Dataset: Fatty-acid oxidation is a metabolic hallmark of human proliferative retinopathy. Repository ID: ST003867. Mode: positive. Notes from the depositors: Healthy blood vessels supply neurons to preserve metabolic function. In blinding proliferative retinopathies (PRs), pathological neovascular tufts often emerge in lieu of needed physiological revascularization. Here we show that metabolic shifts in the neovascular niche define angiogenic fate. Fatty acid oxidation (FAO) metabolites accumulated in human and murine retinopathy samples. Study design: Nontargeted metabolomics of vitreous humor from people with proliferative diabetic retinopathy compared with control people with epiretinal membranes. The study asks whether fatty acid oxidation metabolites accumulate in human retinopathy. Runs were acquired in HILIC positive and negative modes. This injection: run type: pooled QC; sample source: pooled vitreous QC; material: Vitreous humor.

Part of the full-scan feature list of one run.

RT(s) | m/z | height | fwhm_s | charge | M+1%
492 | 116.071 | 2.8e7 | 3 | 1 | 0
492 | 76.076 | 1.1e7 | 2 | - | -
492 | 158.027 | 2.6e6 | 4 | - | -
492 | 76.076 | 1.6e7 | 2 | 1 | 5
493 | 76.076 | 2.1e7 | 2 | 1 | 4
493 | 76.076 | 2.4e7 | 2 | 1 | 3
493 | 151.144 | 2.0e6 | 3 | 1 | 5
494 | 116.071 | 1.9e7 | 2 | - | -
494 | 158.027 | 2.6e6 | 6 | - | -
494 | 70.065 | 2.6e6 | 2 | - | -
494 | 76.076 | 2.0e7 | 2 | 1 | 4
496 | 76.076 | 1.6e7 | 2 | - | -
498 | 230.096 | 2.6e6 | 4 | 1 | 9
498 | 203.140 | 1.8e6 | 4 | 1 | 8
499 | 124.087 | 5.2e6 | 3 | - | -
499 | 74.097 | 2.7e6 | 5 | - | -
500 | 198.186 | 2.3e6 | 47 | - | -
501 | 154.059 | 3.4e6 | 2 | - | -
501 | 104.107 | 2.3e6 | 2 | - | -
502 | 124.087 | 6.7e6 | 9 | 1 | 6
503 | 247.167 | 2.1e7 | 12 | 1 | 13
503 | 170.033 | 8.8e6 | 6 | 1 | 4
503 | 158.027 | 2.9e6 | 6 | - | -
503 | 154.059 | 2.3e7 | 4 | 1 | 4
503 | 136.048 | 1.5e7 | 3 | 1 | 3
503 | 285.129 | 5.0e6 | 4 | 1 | 6
503 | 90.055 | 2.8e6 | 3 | 1 | 3
503 | 133.074 | 1.8e6 | 4 | 1 | 5
504 | 132.077 | 1.6e8 | 4 | 1 | 4
504 | 104.107 | 8.2e7 | 2 | 1 | 7
504 | 136.048 | 1.3e7 | 4 | 1 | 4
505 | 104.107 | 9.8e7 | 3 | 1 | 6
506 | 104.107 | 9.2e7 | 2 | 1 | 6
506 | 105.110 | 5.4e6 | 2 | 1 | 3
506 | 160.097 | 2.3e6 | 2 | - | -
509 | 160.097 | 1.5e7 | 5 | 1 | 7
509 | 218.139 | 1.4e7 | 4 | 1 | 10
509 | 198.053 | 4.1e6 | 4 | 1 | 7
509 | 182.079 | 2.8e6 | 4 | - | -
509 | 74.097 | 2.7e6 | 16 | - | -
